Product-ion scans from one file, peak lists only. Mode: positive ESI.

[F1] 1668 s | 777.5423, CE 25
86.0949 : 26, 184.0720 : 25, 362.1737 : 8, 478.3283 : 91, 479.3317 : 19, 490.2940 : 10, 490.7955 : 4, 502.2598 : 5, 502.3283 : 100, 503.3317 : 23, 509.3017 : 4, 521.3019 : 6, 575.5028 : 29, 576.5061 : 9, 637.4221 : 6, 649.4220 : 20, 649.9238 : 13, 777.5412 : 10

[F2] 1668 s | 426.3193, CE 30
86.0954 : 23, 104.1059 : 4, 184.0725 : 14, 198.9671 : 12, 216.9778 : 6, 232.9275 : 10, 240.0302 : 10, 250.9385 : 4, 258.0408 : 11, 264.2680 : 20, 321.2273 : 4, 334.1695 : 4, 343.1942 : 5, 344.1975 : 5, 344.9809 : 4, 345.2099 : 26, 346.2132 : 6, 347.1871 : 5, 363.2203 : 5, 376.2746 : 17, 376.7766 : 7, 385.2801 : 32, 385.3459 : 13, 385.7817 : 14, 386.0441 : 12, 396.7852 : 6, 397.2993 : 13, 397.8002 : 4, 404.0547 : 5, 405.7940 : 7, 406.3032 : 18, 406.8050 : 6, 417.3139 : 63, 417.8155 : 33, 418.3170 : 8, 426.3191 : 100

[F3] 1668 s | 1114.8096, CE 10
736.0281 : 3, 1114.8097 : 100

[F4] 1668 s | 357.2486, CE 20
184.0726 : 17, 264.2681 : 5, 316.2338 : 11, 316.7357 : 4, 317.1784 : 100, 335.1891 : 28, 348.2434 : 12, 348.7452 : 4, 357.2487 : 32

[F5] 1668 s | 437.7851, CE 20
343.1944 : 10, 369.2100 : 100, 370.2133 : 19, 410.2364 : 4, 437.7850 : 4

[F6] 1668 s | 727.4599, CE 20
184.0719 : 3, 337.2723 : 2, 668.4970 : 2, 727.4596 : 100

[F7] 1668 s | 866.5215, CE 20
86.0942 : 9, 104.1048 : 7, 184.0713 : 23, 268.0239 : 7, 286.0345 : 7, 502.3278 : 65, 503.3310 : 6, 586.2805 : 37, 587.2836 : 4, 599.5022 : 16, 761.4424 : 3, 820.5156 : 27, 821.5181 : 4, 866.5209 : 100

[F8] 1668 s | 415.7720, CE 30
57.0700 : 10, 71.0857 : 9, 85.1013 : 6, 86.0965 : 26, 104.1071 : 24, 184.0734 : 16, 343.1944 : 14, 367.1944 : 100, 368.1977 : 20, 369.2103 : 16, 415.7716 : 4

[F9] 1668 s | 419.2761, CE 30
86.0956 : 14, 124.9991 : 5, 163.0148 : 10, 313.2049 : 8, 319.1943 : 100, 320.1977 : 16, 337.2049 : 48, 338.2083 : 8, 360.2210 : 20, 419.2775 : 55

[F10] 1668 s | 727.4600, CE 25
184.0721 : 3, 337.2724 : 1, 668.4976 : 1, 727.4598 : 100

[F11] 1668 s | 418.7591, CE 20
184.0734 : 5, 295.1943 : 5, 313.2051 : 9, 319.1945 : 4, 335.1893 : 4, 341.1787 : 100, 342.1821 : 19, 359.1893 : 46, 360.1930 : 8, 382.2054 : 9, 409.7542 : 7

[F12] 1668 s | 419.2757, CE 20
313.2047 : 6, 319.1941 : 100, 320.1975 : 16, 337.2048 : 53, 338.2081 : 8, 360.2208 : 20, 398.7617 : 45, 399.2634 : 18, 399.7653 : 4, 419.2775 : 39

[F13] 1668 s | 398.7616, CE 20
184.0727 : 8, 313.2046 : 5, 319.1941 : 68, 320.1976 : 11, 337.2047 : 100, 338.2081 : 16, 360.2208 : 69, 361.2242 : 12, 398.7612 : 9

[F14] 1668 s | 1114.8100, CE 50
56.0443 : 6, 57.0647 : 5, 60.0756 : 4, 67.0491 : 13, 69.0648 : 6, 71.0679 : 20, 71.0804 : 6, 72.0757 : 10, 79.0492 : 5, 81.0648 : 15, 83.0805 : 5, 86.0914 : 100, 93.0649 : 6, 95.0805 : 14, 104.1020 : 32, 109.0962 : 6, 124.9950 : 19, 163.0108 : 19, 180.9527 : 4, 181.0214 : 4, 184.0687 : 21, 198.0845 : 6, 198.9634 : 21, 216.9740 : 10, 236.2329 : 6, 280.2594 : 6, 319.1905 : 5, 444.2154 : 7, 474.4636 : 4, 478.3259 : 6, 502.3261 : 7, 624.4038 : 5

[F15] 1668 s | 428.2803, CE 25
86.0953 : 6, 184.0725 : 5, 271.1545 : 6, 313.2048 : 6, 319.1940 : 100, 320.1975 : 16, 337.2046 : 87, 338.2080 : 15, 359.0279 : 10, 360.2207 : 24, 361.2242 : 5, 367.1941 : 15, 406.8055 : 5

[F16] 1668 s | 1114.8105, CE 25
86.0928 : 67, 104.1034 : 56, 184.0700 : 24, 198.0857 : 40, 448.7793 : 9, 449.2811 : 4, 474.4644 : 4, 478.3267 : 40, 479.3301 : 9, 490.2924 : 10, 490.7940 : 4, 492.4751 : 15, 493.4783 : 4, 502.3268 : 48, 503.3300 : 11, 575.5013 : 19, 576.5043 : 6, 595.9078 : 5, 607.9079 : 16, 608.4097 : 11, 649.4207 : 11, 649.9226 : 8, 706.4914 : 6, 706.9928 : 4, 736.0281 : 100, 736.5297 : 90, 737.0313 : 29, 777.5412 : 27, 778.0428 : 26, 778.5441 : 9, 1114.8094 : 8

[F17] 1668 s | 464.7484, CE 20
86.0964 : 2, 171.1380 : 12, 184.0734 : 5, 292.9042 : 3, 310.1248 : 5, 310.9149 : 3, 321.2097 : 2, 330.1360 : 1, 351.9781 : 34, 352.9812 : 2, 369.9887 : 18, 393.0054 : 1, 425.1522 : 29, 426.1557 : 4, 441.7455 : 22, 442.2477 : 7, 443.1628 : 25, 444.1667 : 4, 451.1676 : 5, 464.7484 : 100

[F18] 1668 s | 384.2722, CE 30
81.0700 : 7, 86.0966 : 15, 93.0700 : 5, 95.0857 : 7, 97.0650 : 9, 104.1071 : 5, 109.0650 : 9, 180.9574 : 12, 184.0734 : 36, 198.9679 : 19, 216.9785 : 4, 240.0309 : 20, 243.1301 : 5, 247.2420 : 7, 253.1578 : 5, 258.0414 : 10, 262.2530 : 41, 263.2563 : 7, 264.2689 : 11, 343.1944 : 67, 344.1976 : 10, 361.2052 : 7, 367.3359 : 4, 369.2671 : 5, 375.2670 : 100, 375.7688 : 44, 376.2699 : 8, 384.2724 : 42

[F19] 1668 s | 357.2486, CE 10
184.0724 : 12, 316.2151 : 5, 316.2339 : 9, 317.1784 : 100, 335.1890 : 29, 357.2486 : 60

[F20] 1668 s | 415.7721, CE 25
57.0699 : 5, 71.0855 : 5, 86.0965 : 9, 104.1070 : 9, 184.0733 : 9, 367.1943 : 100, 368.1976 : 20, 415.7719 : 25

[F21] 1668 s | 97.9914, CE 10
56.9648 : 100, 57.0447 : 11, 70.0651 : 9, 81.0447 : 7, 97.9914 : 11

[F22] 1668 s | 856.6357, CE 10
104.1071 : 4, 184.0733 : 5, 199.1693 : 24, 227.2006 : 25, 228.2044 : 1, 331.2484 : 1, 359.2794 : 1, 856.6423 : 100

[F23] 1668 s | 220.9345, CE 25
56.9650 : 8, 90.9768 : 86, 97.9915 : 32, 116.0020 : 60, 134.0126 : 100, 139.0180 : 12, 152.0231 : 14, 157.0286 : 22

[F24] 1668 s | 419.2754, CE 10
319.1941 : 6, 398.7619 : 100, 399.2633 : 41, 399.7649 : 9, 419.2780 : 10

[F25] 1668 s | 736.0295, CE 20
85.1007 : 7, 86.0962 : 86, 87.0436 : 10, 89.0595 : 32, 104.1065 : 13, 131.0697 : 18, 133.0856 : 55, 175.0960 : 10, 177.1117 : 34, 184.0730 : 32, 185.0763 : 10, 221.1379 : 8, 305.2472 : 17, 349.2730 : 8, 448.7813 : 33, 449.2841 : 12, 478.3290 : 100, 479.3323 : 22, 490.2949 : 7, 492.4766 : 29, 502.3290 : 92, 503.3321 : 21, 575.5019 : 36, 576.5072 : 15, 607.9095 : 15, 736.0299 : 88

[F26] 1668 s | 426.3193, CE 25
86.0950 : 4, 89.0581 : 2, 184.0721 : 2, 239.1478 : 2, 264.2676 : 2, 321.2272 : 3, 334.1698 : 4, 335.1667 : 5, 345.2096 : 42, 346.2130 : 10, 363.2204 : 5, 376.2745 : 3, 385.2798 : 29, 385.3462 : 7, 385.7815 : 13, 386.0437 : 8, 386.2362 : 5, 386.2827 : 2, 396.7848 : 2, 397.2982 : 2, 404.0541 : 4, 405.7933 : 8, 406.3031 : 17, 406.8048 : 5, 416.3065 : 2, 416.8074 : 2, 417.3138 : 16, 417.8151 : 9, 418.3170 : 2, 426.3189 : 100

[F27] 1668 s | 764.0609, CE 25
71.0725 : 4, 71.0851 : 6, 72.0804 : 5, 81.0695 : 4, 85.1007 : 5, 86.0961 : 100, 87.0437 : 37, 89.0594 : 16, 95.0851 : 6, 104.1067 : 17, 133.0856 : 16, 177.1118 : 5, 184.0730 : 64, 185.0764 : 16, 186.0774 : 17, 187.0806 : 4, 291.2318 : 4, 343.1941 : 35, 344.1977 : 6, 443.2564 : 5, 476.8128 : 14, 477.2288 : 7, 477.3152 : 6, 478.3289 : 63, 479.3326 : 13, 502.3290 : 67, 503.3321 : 13, 530.5298 : 7, 548.5396 : 17, 549.5433 : 4, 575.5028 : 28, 576.5067 : 7, 635.9410 : 5, 764.0609 : 7

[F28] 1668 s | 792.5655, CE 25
86.0936 : 28, 87.0413 : 4, 89.0569 : 12, 133.0833 : 12, 177.1097 : 4, 184.0708 : 100, 185.0743 : 13, 186.0752 : 10, 291.2298 : 5, 362.1730 : 6, 363.1804 : 6, 478.3277 : 59, 479.3311 : 16, 490.2932 : 8, 502.3277 : 75, 503.3312 : 25, 504.3431 : 57, 505.3477 : 14, 506.3588 : 45, 507.3623 : 12, 522.3089 : 10, 522.8107 : 6, 523.3158 : 5, 575.5024 : 20, 576.5053 : 8, 605.5493 : 15, 606.5529 : 5, 650.4292 : 19, 650.9309 : 14, 651.4348 : 9, 651.9375 : 5, 652.4436 : 7, 664.4437 : 16, 664.9458 : 12, 665.4482 : 4, 792.5645 : 26

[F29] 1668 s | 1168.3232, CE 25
71.0700 : 4, 72.0779 : 4, 86.0935 : 63, 104.1042 : 23, 184.0707 : 22, 198.0864 : 34, 362.1726 : 5, 478.3274 : 47, 479.3307 : 10, 490.2931 : 7, 502.3275 : 100, 503.3310 : 23, 575.5020 : 13, 576.5055 : 4, 599.5020 : 5, 649.4215 : 19, 649.9231 : 13, 661.4214 : 7, 661.9229 : 5, 777.5415 : 14, 778.0436 : 12, 778.5455 : 5, 789.5417 : 25, 790.0434 : 22, 790.5453 : 9

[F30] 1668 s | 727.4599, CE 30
86.0941 : 1, 146.9792 : 1, 184.0716 : 3, 337.2719 : 1, 544.5045 : 1, 727.4598 : 100

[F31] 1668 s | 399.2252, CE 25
348.2440 : 23, 348.7457 : 14, 357.2495 : 100, 357.7509 : 67, 358.2520 : 18, 368.7574 : 6, 377.7626 : 27, 378.2643 : 19, 378.7657 : 5, 399.2257 : 10

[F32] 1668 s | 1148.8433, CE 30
72.0759 : 5, 86.0916 : 45, 104.1022 : 11, 146.9770 : 12, 184.0688 : 98, 198.0847 : 14, 478.3260 : 46, 479.3295 : 9, 502.3259 : 100, 503.3292 : 22, 575.5003 : 16, 576.5039 : 5, 597.4824 : 12, 598.4864 : 4, 721.4742 : 7, 780.5419 : 10, 781.5419 : 5

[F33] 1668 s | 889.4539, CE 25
86.0966 : 13, 104.1071 : 81, 184.0735 : 6, 283.2639 : 7, 310.9150 : 13, 328.9260 : 14, 351.9781 : 69, 369.9887 : 100, 387.9987 : 13, 393.0048 : 19, 738.3701 : 9, 740.3490 : 45, 741.3508 : 9, 754.3648 : 5, 783.4277 : 8, 843.4485 : 62, 844.4523 : 14

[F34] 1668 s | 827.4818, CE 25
86.0966 : 14, 89.0598 : 6, 104.1071 : 52, 133.0861 : 5, 184.0734 : 49, 230.9344 : 5, 248.9450 : 10, 290.0078 : 100, 308.0184 : 32, 331.0344 : 7, 444.2188 : 5, 475.2612 : 6, 503.2924 : 12, 638.4520 : 5, 678.3785 : 20, 722.4040 : 9, 733.4964 : 6, 759.4960 : 20, 760.4991 : 5, 781.4778 : 17, 827.4798 : 9

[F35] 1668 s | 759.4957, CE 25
86.0966 : 22, 89.0598 : 3, 104.1071 : 12, 133.0861 : 3, 184.0734 : 20, 240.0310 : 1, 268.0261 : 3, 283.2634 : 2, 286.0364 : 3, 416.1873 : 12, 434.1976 : 3, 438.2187 : 10, 438.7207 : 4, 444.2188 : 24, 445.2224 : 3, 457.2136 : 2, 462.2293 : 3, 467.7556 : 6, 468.2573 : 2, 474.4670 : 3, 475.2611 : 12, 485.2452 : 5, 492.4778 : 5, 503.2922 : 17, 504.2956 : 3, 610.3910 : 2, 624.4064 : 8, 625.4106 : 2, 654.4172 : 13, 655.4206 : 3, 662.4415 : 1, 700.4226 : 13, 701.4262 : 3, 713.4897 : 2, 713.9923 : 2, 759.4953 : 100

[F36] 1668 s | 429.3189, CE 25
86.0966 : 1, 87.0442 : 1, 89.0598 : 1, 104.1072 : 1, 133.0860 : 1, 165.0912 : 1, 184.0733 : 1, 204.0721 : 1, 271.1536 : 1, 273.9546 : 1, 286.0367 : 1, 309.0522 : 1, 359.0286 : 1, 377.7622 : 1, 399.2254 : 2, 399.7269 : 1, 405.7230 : 1, 408.2118 : 8, 408.7126 : 5, 409.2104 : 4, 409.7111 : 1, 419.7391 : 2, 420.2396 : 1, 429.3189 : 100

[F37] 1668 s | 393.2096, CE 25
57.0707 : 40, 69.0458 : 26, 69.0709 : 33, 71.0866 : 27, 80.9492 : 96, 81.0712 : 42, 82.9462 : 22, 83.0868 : 32, 86.0615 : 55, 89.0613 : 29, 90.9783 : 36, 95.0873 : 42, 97.1028 : 29, 109.1033 : 32, 149.0268 : 23, 195.1277 : 25, 259.0938 : 34, 333.2677 : 23, 353.1662 : 26, 353.1880 : 40, 353.2124 : 34, 357.2644 : 69, 357.2939 : 67, 371.1995 : 22, 371.2239 : 22, 375.2751 : 34, 375.3055 : 41, 378.8344 : 21, 378.8614 : 90, 378.8919 : 75, 379.1947 : 100, 379.2265 : 90, 379.8615 : 39, 379.8929 : 34

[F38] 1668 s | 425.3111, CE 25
86.0968 : 4, 180.9575 : 1, 184.0736 : 4, 198.9681 : 2, 240.0310 : 3, 258.0417 : 2, 262.2531 : 3, 264.2688 : 1, 343.1943 : 6, 344.1979 : 4, 384.2729 : 1, 395.7749 : 2, 404.3152 : 1, 416.3063 : 26, 416.8080 : 13, 417.3106 : 3, 425.3116 : 100

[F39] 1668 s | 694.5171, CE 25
86.0966 : 25, 104.1072 : 5, 280.2635 : 3, 448.7820 : 24, 449.2838 : 12, 449.7856 : 3, 474.4673 : 20, 475.4704 : 6, 492.4777 : 49, 493.4812 : 17, 664.9804 : 44, 665.4820 : 35, 665.9838 : 17, 666.4844 : 3, 694.5181 : 100

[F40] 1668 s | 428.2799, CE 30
86.0951 : 20, 89.0584 : 4, 133.0847 : 4, 165.0898 : 5, 184.0722 : 7, 313.2043 : 7, 319.1938 : 100, 320.1974 : 15, 337.2045 : 89, 338.2079 : 14, 359.0279 : 14, 360.2206 : 21, 367.1939 : 27, 397.8003 : 6, 406.8054 : 7, 418.3169 : 6, 419.2551 : 9

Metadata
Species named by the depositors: Homo sapiens
Dataset: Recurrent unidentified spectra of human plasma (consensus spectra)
